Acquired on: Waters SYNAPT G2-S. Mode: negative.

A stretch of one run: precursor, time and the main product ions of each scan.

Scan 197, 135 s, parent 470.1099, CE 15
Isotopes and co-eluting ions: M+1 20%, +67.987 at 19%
x = [167.111, 194.906, 194.976, 206.894, 225.869, 243.884, 268.868, 278.145, 303.842, 309.122, 329.976, 402.170, 427.165, 427.224]
intensity = [59, 72, 72, 50, 59, 53, 55, 60, 100, 95, 52, 76, 79, 78]

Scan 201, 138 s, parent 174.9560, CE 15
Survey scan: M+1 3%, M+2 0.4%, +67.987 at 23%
x = [54.905, 86.974, 116.050, 118.966, 146.900, 149.051, 159.891]
intensity = [44, 31, 100, 49, 42, 96, 44]

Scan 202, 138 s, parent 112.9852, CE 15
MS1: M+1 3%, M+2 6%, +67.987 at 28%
x = [97.933, 99.923, 99.927]
intensity = [62, 98, 100]

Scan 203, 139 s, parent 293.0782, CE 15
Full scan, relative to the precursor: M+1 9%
x = [116.987, 148.901, 156.893, 158.115, 159.888, 179.071, 183.013, 190.087, 192.984, 205.120, 227.077, 228.868, 237.875, 258.825]
intensity = [85, 51, 41, 85, 38, 100, 44, 43, 36, 41, 46, 62, 69, 46]

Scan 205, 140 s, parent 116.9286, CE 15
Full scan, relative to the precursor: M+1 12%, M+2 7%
x = [53.009, 59.073, 63.969, 70.987, 77.992, 92.023, 93.075, 99.926, 101.921, 102.930, 106.049, 108.109, 116.929]
intensity = [31, 15, 18, 15, 23, 22, 28, 100, 43, 21, 22, 15, 67]

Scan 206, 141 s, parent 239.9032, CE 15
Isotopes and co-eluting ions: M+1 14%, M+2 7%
x = [75.104, 86.977, 130.965, 131.036, 131.898, 148.902, 150.918, 151.902, 151.918, 152.906, 160.894, 198.066, 212.992, 220.855]
intensity = [43, 64, 43, 48, 43, 59, 100, 57, 89, 59, 68, 41, 64, 39]

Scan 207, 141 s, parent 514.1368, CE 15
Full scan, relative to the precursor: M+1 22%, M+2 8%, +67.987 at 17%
x = [149.909, 151.915, 174.956, 175.957, 194.905, 239.014, 244.944, 265.829, 268.017, 271.098, 312.942, 337.191, 449.149, 467.110]
intensity = [27, 29, 100, 34, 26, 28, 51, 69, 28, 32, 31, 32, 30, 38]

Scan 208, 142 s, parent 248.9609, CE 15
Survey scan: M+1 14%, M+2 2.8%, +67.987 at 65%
x = [130.086, 144.904, 155.834, 230.836]
intensity = [100, 87, 78, 65]

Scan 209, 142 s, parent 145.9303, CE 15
x = [99.424, 130.044, 133.038]
intensity = [60, 80, 100]

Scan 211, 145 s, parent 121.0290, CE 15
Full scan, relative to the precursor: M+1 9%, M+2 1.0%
x = [67.034, 83.934, 92.028, 115.897, 118.144, 121.027]
intensity = [26, 70, 34, 44, 37, 100]

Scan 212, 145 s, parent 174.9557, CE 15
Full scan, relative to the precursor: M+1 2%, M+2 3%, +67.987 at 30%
x = [86.978, 158.916, 162.806]
intensity = [69, 100, 62]

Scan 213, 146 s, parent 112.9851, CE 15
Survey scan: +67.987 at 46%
x = [67.463, 81.955, 97.931, 99.925]
intensity = [100, 86, 86, 95]

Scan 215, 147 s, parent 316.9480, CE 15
x = [112.984, 150.022, 153.938, 171.102, 180.975, 209.872, 212.125, 226.879, 228.891, 249.079, 252.053, 270.062, 271.869, 273.016]
intensity = [40, 25, 25, 28, 26, 28, 31, 41, 100, 43, 35, 30, 36, 31]

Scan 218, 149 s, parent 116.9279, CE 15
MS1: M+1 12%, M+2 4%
x = [67.026, 70.052, 99.926, 116.925, 116.930]
intensity = [15, 36, 100, 12, 28]

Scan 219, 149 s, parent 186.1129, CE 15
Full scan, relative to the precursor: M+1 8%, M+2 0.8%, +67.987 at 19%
x = [107.049, 108.053, 143.048, 161.895]
intensity = [83, 100, 65, 74]

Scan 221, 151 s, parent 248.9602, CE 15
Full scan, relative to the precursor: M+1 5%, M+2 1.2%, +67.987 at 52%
x = [116.928, 136.931, 157.052, 161.895, 189.081, 190.082, 207.061, 209.072]
intensity = [58, 60, 100, 54, 33, 46, 30, 35]

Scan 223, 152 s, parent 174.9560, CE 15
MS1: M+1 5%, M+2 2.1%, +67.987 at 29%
x = [74.965, 81.955, 86.977, 89.884, 97.088, 99.137, 102.973, 111.877, 129.942, 130.964, 131.839, 154.182, 157.986, 161.038]
intensity = [75, 46, 58, 100, 56, 26, 61, 93, 46, 26, 25, 65, 33, 39]

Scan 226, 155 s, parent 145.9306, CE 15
x = [54.085, 99.926, 115.088, 135.032]
intensity = [74, 88, 83, 100]

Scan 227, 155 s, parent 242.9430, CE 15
x = [69.034, 102.971, 146.963, 147.020, 148.994, 150.896, 150.915, 154.902, 174.953, 174.960, 208.867, 225.062, 225.869]
intensity = [25, 100, 44, 25, 27, 47, 27, 27, 33, 95, 56, 27, 55]

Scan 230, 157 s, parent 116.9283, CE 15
x = [99.924, 100.119, 116.925]
intensity = [100, 36, 34]

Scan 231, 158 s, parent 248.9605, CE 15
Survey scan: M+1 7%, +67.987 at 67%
x = [79.018, 132.927, 148.900, 158.914, 158.974, 177.047, 185.119, 185.884, 195.062, 204.106, 232.826]
intensity = [69, 69, 41, 87, 38, 38, 41, 82, 51, 100, 46]

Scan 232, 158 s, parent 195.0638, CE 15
x = [117.927, 127.077, 130.912, 148.898, 160.887, 160.923, 195.062]
intensity = [60, 100, 29, 29, 77, 52, 69]

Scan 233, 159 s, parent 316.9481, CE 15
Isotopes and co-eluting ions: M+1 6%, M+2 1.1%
x = [112.988, 116.929, 143.050, 150.899, 153.021, 196.077, 207.013, 226.017, 226.881, 226.892, 228.894, 229.018, 253.143, 279.106]
intensity = [100, 28, 32, 31, 44, 47, 26, 46, 57, 27, 52, 29, 38, 67]

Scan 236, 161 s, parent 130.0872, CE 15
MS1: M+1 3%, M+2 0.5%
x = [64.339, 66.777, 72.304, 130.089]
intensity = [35, 79, 50, 100]

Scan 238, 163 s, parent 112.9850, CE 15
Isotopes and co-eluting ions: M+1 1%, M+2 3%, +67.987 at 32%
x = [99.921]
intensity = [100]

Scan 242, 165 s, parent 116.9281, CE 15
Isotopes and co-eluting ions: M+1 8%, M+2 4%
x = [77.954, 99.926, 100.925, 116.929]
intensity = [23, 100, 33, 27]

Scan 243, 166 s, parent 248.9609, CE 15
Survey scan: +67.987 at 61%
x = [99.923, 112.986, 138.958, 147.047, 167.018, 177.028, 225.026]
intensity = [57, 100, 36, 51, 45, 30, 43]

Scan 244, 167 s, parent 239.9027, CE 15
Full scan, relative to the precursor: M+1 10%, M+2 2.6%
x = [86.975, 118.967, 122.062, 130.909, 130.966, 131.970, 132.906, 148.899, 160.891, 174.955, 196.926, 207.857, 222.868, 224.863]
intensity = [30, 32, 52, 37, 37, 27, 100, 42, 68, 32, 38, 28, 27, 24]

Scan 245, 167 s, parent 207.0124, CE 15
x = [130.090, 139.911, 143.898, 164.072, 207.015]
intensity = [100, 40, 38, 48, 50]

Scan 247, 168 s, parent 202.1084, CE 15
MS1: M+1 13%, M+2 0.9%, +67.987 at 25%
x = [50.073, 53.930, 56.925, 85.924, 93.899, 97.057, 114.092, 130.087, 130.091, 131.016, 160.973, 173.923, 197.167, 202.110]
intensity = [43, 55, 49, 55, 43, 53, 49, 100, 53, 62, 85, 68, 41, 58]

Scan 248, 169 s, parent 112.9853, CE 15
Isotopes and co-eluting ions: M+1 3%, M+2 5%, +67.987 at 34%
x = [52.656, 99.927]
intensity = [25, 100]

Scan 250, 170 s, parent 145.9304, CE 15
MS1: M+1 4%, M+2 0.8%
x = [99.925]
intensity = [100]

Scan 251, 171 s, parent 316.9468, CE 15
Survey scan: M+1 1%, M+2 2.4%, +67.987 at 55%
x = [103.055, 112.978, 112.985, 135.030, 135.054, 136.936, 147.046, 156.884, 181.950, 184.097, 195.911, 211.874, 226.882, 259.018]
intensity = [47, 39, 100, 39, 37, 45, 80, 49, 49, 53, 86, 43, 47, 49]

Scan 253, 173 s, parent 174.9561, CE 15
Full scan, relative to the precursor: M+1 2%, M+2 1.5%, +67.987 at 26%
x = [62.054, 63.916, 76.973, 86.976, 87.889, 88.093, 113.059, 118.049, 118.967, 122.124, 125.951, 130.967, 156.025, 159.893]
intensity = [36, 67, 22, 100, 65, 22, 22, 40, 22, 60, 28, 73, 48, 33]

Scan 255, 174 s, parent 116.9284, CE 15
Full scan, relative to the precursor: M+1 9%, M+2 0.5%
x = [93.446, 99.926, 116.928]
intensity = [86, 100, 45]

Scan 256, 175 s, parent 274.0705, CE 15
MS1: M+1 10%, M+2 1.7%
x = [108.993, 142.106, 144.898, 159.892, 164.073, 166.866, 167.872, 167.994, 185.883, 186.871, 191.899, 206.899, 228.871]
intensity = [36, 40, 55, 51, 66, 43, 44, 32, 36, 100, 40, 72, 32]

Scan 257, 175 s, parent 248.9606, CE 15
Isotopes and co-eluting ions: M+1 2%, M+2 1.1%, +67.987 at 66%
x = [86.026, 112.984, 136.922, 149.057, 158.060, 182.009]
intensity = [37, 100, 54, 66, 46, 58]

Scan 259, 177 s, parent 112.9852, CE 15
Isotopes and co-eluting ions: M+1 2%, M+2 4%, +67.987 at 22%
x = [61.091, 71.976, 82.048, 109.851]
intensity = [97, 92, 100, 80]

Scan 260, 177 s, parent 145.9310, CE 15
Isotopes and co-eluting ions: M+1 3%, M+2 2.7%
x = [99.925, 131.254]
intensity = [81, 100]

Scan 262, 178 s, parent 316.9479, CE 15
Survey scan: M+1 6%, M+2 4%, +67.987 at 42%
x = [68.995, 112.984, 112.987, 124.020, 140.848, 141.092, 155.953, 174.958, 181.014, 206.086, 208.870, 232.994, 245.886, 251.113]
intensity = [26, 100, 80, 40, 50, 36, 36, 29, 28, 28, 26, 49, 36, 33]

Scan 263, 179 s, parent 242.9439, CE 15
x = [86.977, 116.925, 130.969, 144.045, 146.960, 147.929, 152.894, 174.959, 208.866, 221.831, 227.876, 228.872]
intensity = [59, 50, 52, 25, 100, 27, 23, 59, 80, 34, 25, 44]

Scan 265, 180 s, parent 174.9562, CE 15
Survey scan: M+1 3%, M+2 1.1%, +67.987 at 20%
x = [50.927, 61.996, 74.006, 74.109, 84.962, 101.852, 120.900, 123.996, 130.961, 130.968, 150.939, 159.891]
intensity = [22, 20, 20, 38, 26, 20, 36, 22, 20, 22, 100, 26]

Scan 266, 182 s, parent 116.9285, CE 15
x = [99.925, 101.357, 116.928]
intensity = [100, 22, 90]

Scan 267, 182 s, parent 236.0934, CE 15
x = [68.997, 96.958, 101.941, 102.950, 132.908, 147.013, 149.908, 159.894, 160.895, 162.058, 190.118, 199.981, 220.146, 220.860]
intensity = [66, 31, 37, 100, 27, 29, 31, 30, 27, 32, 60, 34, 32, 36]

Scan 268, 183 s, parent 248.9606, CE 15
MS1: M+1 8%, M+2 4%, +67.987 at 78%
x = [112.985, 114.007, 147.046, 167.872, 180.916, 210.865, 221.973]
intensity = [59, 41, 78, 92, 100, 59, 84]

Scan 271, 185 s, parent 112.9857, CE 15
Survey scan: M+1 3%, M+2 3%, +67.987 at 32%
x = [56.076, 60.889, 71.080, 80.038, 99.903, 99.925]
intensity = [30, 44, 31, 100, 26, 82]

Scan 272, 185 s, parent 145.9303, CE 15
x = [99.925]
intensity = [100]

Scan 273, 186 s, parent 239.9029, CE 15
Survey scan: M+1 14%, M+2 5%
x = [130.968, 132.903, 144.946, 149.909, 150.915, 176.924, 195.902, 220.857, 221.839, 225.870]
intensity = [11, 31, 16, 19, 100, 14, 21, 22, 20, 14]

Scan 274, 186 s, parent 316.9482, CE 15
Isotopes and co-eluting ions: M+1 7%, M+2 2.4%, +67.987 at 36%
x = [74.024, 78.957, 112.984, 115.923, 137.936, 138.054, 138.919, 173.078, 180.913, 186.043, 208.870, 226.885, 227.891, 228.892]
intensity = [45, 31, 100, 40, 37, 26, 42, 28, 83, 31, 43, 50, 38, 89]

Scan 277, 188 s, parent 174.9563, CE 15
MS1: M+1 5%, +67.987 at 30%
x = [83.959, 88.102, 92.964, 100.054, 102.971, 103.966, 112.841, 116.890, 116.930, 129.166, 130.964, 146.076, 148.971, 165.922]
intensity = [68, 100, 34, 28, 53, 36, 40, 36, 34, 74, 38, 26, 38, 26]

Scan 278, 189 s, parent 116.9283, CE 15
x = [99.923, 99.926, 100.926, 101.931, 116.927]
intensity = [47, 54, 26, 35, 100]

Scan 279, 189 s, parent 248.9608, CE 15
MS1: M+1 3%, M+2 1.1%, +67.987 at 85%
x = [116.925, 121.031, 146.905, 166.864, 207.033, 230.931]
intensity = [83, 100, 66, 62, 92, 62]

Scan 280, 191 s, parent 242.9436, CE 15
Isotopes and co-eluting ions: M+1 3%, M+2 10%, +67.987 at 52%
x = [72.993, 102.970, 124.041, 133.902, 143.901, 146.962, 153.028, 174.953, 174.959, 179.204, 207.860, 209.875, 211.079, 227.957]
intensity = [62, 93, 38, 44, 38, 35, 37, 100, 49, 49, 69, 40, 47, 55]

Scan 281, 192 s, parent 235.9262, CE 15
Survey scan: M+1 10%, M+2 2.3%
x = [101.939, 102.948, 104.044, 117.058, 134.060, 144.906, 145.930, 146.939, 148.921, 150.025, 158.895, 159.894, 160.891, 220.855]
intensity = [76, 37, 59, 73, 46, 100, 100, 95, 68, 59, 44, 80, 51, 46]

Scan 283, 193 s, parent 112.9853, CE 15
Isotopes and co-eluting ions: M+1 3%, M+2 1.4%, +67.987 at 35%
x = [54.365, 64.716, 71.924, 72.581, 88.230, 91.560, 93.668, 95.582, 99.926, 100.746, 101.919, 102.189]
intensity = [27, 63, 25, 25, 100, 32, 75, 37, 49, 25, 44, 73]

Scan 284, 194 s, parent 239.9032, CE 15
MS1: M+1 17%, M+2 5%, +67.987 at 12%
x = [76.970, 77.013, 86.975, 130.966, 132.907, 133.903, 147.892, 148.899, 150.915, 151.924, 152.921, 155.093, 220.860, 222.860]
intensity = [26, 32, 56, 47, 100, 25, 21, 48, 30, 24, 21, 17, 26, 20]

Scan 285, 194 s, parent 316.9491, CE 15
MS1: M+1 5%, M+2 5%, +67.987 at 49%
x = [112.984, 112.988, 208.866, 209.876, 210.873, 227.881, 227.887, 228.892, 231.822, 248.092, 249.191, 271.872]
intensity = [100, 57, 99, 37, 39, 47, 31, 84, 62, 78, 28, 32]

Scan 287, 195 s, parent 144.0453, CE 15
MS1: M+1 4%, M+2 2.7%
x = [142.427, 144.045]
intensity = [6, 100]

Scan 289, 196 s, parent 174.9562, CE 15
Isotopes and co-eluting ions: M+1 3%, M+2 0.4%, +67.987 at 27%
x = [76.981, 86.976, 105.982, 118.965, 120.873, 130.967, 146.963, 155.109, 156.131, 165.904]
intensity = [22, 28, 42, 35, 37, 100, 42, 43, 93, 47]

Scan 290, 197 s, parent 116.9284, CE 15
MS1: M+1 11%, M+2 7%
x = [54.712, 99.925, 100.923, 116.929]
intensity = [51, 100, 35, 75]

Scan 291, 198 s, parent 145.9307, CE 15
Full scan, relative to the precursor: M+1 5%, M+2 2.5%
x = [59.513]
intensity = [100]

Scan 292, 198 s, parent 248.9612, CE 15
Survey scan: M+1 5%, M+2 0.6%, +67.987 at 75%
x = [116.927, 136.930, 136.937, 170.891, 171.077, 204.103, 230.095]
intensity = [84, 66, 76, 84, 55, 100, 50]

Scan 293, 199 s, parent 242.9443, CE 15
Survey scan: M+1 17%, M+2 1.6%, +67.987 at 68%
x = [86.978, 97.123, 99.925, 118.965, 123.076, 130.966, 134.956, 136.937, 174.957, 203.049, 207.858, 208.866, 209.876, 227.883]
intensity = [22, 40, 96, 38, 59, 100, 48, 39, 49, 65, 51, 67, 38, 33]

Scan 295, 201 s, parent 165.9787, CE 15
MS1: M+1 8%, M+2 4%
x = [73.023, 99.927, 107.057, 131.897, 134.006, 134.909, 156.929, 157.011, 165.977]
intensity = [36, 14, 21, 22, 100, 13, 27, 13, 67]

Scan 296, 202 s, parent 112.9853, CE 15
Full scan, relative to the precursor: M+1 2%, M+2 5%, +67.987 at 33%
x = [99.927]
intensity = [100]

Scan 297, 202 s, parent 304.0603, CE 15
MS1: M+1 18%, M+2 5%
x = [98.060, 127.052, 128.035, 130.966, 137.080, 137.098, 169.057, 179.045, 193.052, 196.918, 225.871, 242.848, 243.880, 244.841]
intensity = [21, 30, 29, 59, 35, 24, 20, 100, 28, 36, 20, 34, 71, 29]

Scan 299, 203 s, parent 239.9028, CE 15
x = [76.970, 102.971, 116.928, 128.949, 131.898, 132.905, 141.092, 142.991, 149.909, 150.916, 152.912, 192.896, 203.857, 207.855]
intensity = [18, 20, 14, 25, 23, 91, 36, 24, 21, 100, 19, 27, 21, 21]

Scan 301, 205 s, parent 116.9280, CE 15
x = [51.038, 97.872, 99.925, 100.929, 112.870, 116.928]
intensity = [67, 17, 100, 24, 24, 82]

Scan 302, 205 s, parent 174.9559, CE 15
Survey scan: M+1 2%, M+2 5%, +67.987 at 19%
x = [86.976, 118.967, 130.967, 174.953]
intensity = [61, 68, 93, 100]

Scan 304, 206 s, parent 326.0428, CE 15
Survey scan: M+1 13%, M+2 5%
x = [102.933, 128.163, 130.967, 146.921, 150.016, 183.010, 194.061, 207.037, 208.857, 209.853, 212.912, 213.866, 238.886, 283.263]
intensity = [94, 45, 47, 47, 92, 59, 57, 100, 53, 53, 45, 49, 47, 87]

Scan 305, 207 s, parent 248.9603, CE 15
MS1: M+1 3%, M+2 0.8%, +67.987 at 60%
x = [166.865, 182.023, 185.865, 200.878, 205.060, 234.817]
intensity = [100, 80, 54, 63, 33, 43]

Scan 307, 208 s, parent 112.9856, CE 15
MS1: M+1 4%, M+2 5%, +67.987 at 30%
x = [68.101, 87.965, 95.972, 99.924, 104.941, 106.092, 106.139]
intensity = [43, 73, 50, 100, 36, 47, 41]

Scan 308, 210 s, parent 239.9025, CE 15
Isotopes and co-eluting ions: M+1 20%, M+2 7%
x = [102.973, 130.963, 142.973, 145.888, 146.961, 147.891, 148.048, 151.901, 174.956, 198.066, 199.071, 203.826, 218.830, 221.140]
intensity = [73, 56, 54, 44, 37, 31, 61, 36, 46, 100, 36, 27, 37, 31]

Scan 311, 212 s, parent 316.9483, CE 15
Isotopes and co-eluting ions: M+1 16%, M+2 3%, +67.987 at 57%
x = [91.054, 112.985, 119.050, 121.029, 135.044, 138.054, 146.064, 147.043, 161.062, 181.049, 208.867, 226.878, 241.086, 280.802]
intensity = [24, 7, 100, 62, 23, 10, 10, 6, 9, 8, 10, 8, 90, 10]

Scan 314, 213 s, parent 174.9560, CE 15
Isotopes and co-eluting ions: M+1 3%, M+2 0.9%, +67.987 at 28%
x = [90.968, 99.924, 130.968, 139.932, 158.893, 159.887]
intensity = [28, 92, 32, 27, 28, 100]

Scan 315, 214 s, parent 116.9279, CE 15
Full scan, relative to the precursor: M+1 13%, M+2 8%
x = [99.926, 100.926, 107.625, 116.929]
intensity = [81, 24, 12, 100]

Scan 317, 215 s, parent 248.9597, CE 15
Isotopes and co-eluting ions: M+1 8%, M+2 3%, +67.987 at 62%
x = [159.046, 160.992, 180.965, 185.867, 205.160]
intensity = [29, 23, 100, 23, 22]

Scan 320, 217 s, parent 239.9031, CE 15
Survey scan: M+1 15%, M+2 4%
x = [100.923, 117.862, 122.063, 130.968, 133.905, 147.181, 149.923, 150.913, 158.038, 162.058, 194.900, 222.857]
intensity = [73, 31, 49, 100, 49, 47, 47, 29, 40, 67, 53, 69]

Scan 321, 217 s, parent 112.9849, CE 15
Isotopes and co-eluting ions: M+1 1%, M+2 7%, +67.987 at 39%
x = [58.028, 99.926]
intensity = [100, 40]

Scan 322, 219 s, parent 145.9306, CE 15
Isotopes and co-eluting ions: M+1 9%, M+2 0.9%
x = [103.421, 132.819]
intensity = [75, 100]

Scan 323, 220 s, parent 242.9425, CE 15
x = [86.973, 86.977, 96.977, 99.926, 136.045, 136.933, 141.092, 156.889, 161.890, 172.053, 178.053, 201.159, 225.111, 226.881]
intensity = [100, 91, 38, 52, 39, 34, 46, 46, 38, 64, 32, 80, 52, 34]

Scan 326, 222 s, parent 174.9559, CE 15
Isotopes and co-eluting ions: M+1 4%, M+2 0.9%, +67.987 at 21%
x = [88.954, 102.971, 130.964, 130.968]
intensity = [31, 100, 21, 40]

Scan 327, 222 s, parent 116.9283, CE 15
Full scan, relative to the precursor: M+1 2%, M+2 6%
x = [99.926, 100.025, 101.924, 116.928]
intensity = [100, 17, 18, 45]

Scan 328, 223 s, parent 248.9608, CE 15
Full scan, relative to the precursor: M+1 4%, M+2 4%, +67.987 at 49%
x = [116.928, 119.060, 135.044, 135.917, 136.921, 136.934, 185.865, 212.871]
intensity = [56, 44, 49, 36, 51, 100, 36, 56]

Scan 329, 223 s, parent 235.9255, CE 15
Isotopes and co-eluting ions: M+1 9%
x = [78.957, 94.981, 101.940, 102.950, 130.908, 131.899, 143.898, 145.932, 146.937, 149.904, 160.891, 168.061, 192.246, 203.867]
intensity = [47, 39, 86, 62, 30, 54, 48, 41, 100, 35, 24, 66, 34, 66]

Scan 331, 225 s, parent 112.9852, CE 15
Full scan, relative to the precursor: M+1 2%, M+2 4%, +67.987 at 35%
x = [54.027, 54.047, 65.936, 99.923, 99.926, 101.051]
intensity = [44, 87, 48, 38, 100, 59]

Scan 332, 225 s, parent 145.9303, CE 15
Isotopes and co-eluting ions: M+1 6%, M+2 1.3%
x = [60.439, 64.630, 66.903]
intensity = [90, 75, 100]

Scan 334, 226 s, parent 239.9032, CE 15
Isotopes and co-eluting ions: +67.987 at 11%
x = [76.970, 77.091, 130.966, 131.896, 132.897, 132.905, 146.963, 149.908, 150.917, 151.072, 161.894, 162.892, 222.860, 223.839]
intensity = [40, 19, 20, 13, 15, 100, 25, 33, 33, 22, 17, 14, 22, 16]

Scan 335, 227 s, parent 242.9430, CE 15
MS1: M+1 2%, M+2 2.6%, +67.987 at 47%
x = [86.976, 91.865, 99.925, 130.967, 132.909, 145.895, 151.899, 164.894, 174.955, 205.862, 208.868]
intensity = [25, 23, 25, 97, 57, 34, 31, 28, 25, 100, 23]

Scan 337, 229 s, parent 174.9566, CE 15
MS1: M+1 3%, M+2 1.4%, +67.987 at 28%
x = [80.922, 86.976, 87.957, 97.955, 99.927, 101.932, 102.971, 130.967, 136.888, 156.947, 159.896]
intensity = [19, 34, 34, 53, 16, 11, 22, 100, 31, 18, 17]

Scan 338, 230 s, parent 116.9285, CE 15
x = [99.924, 100.926, 116.929]
intensity = [100, 70, 74]
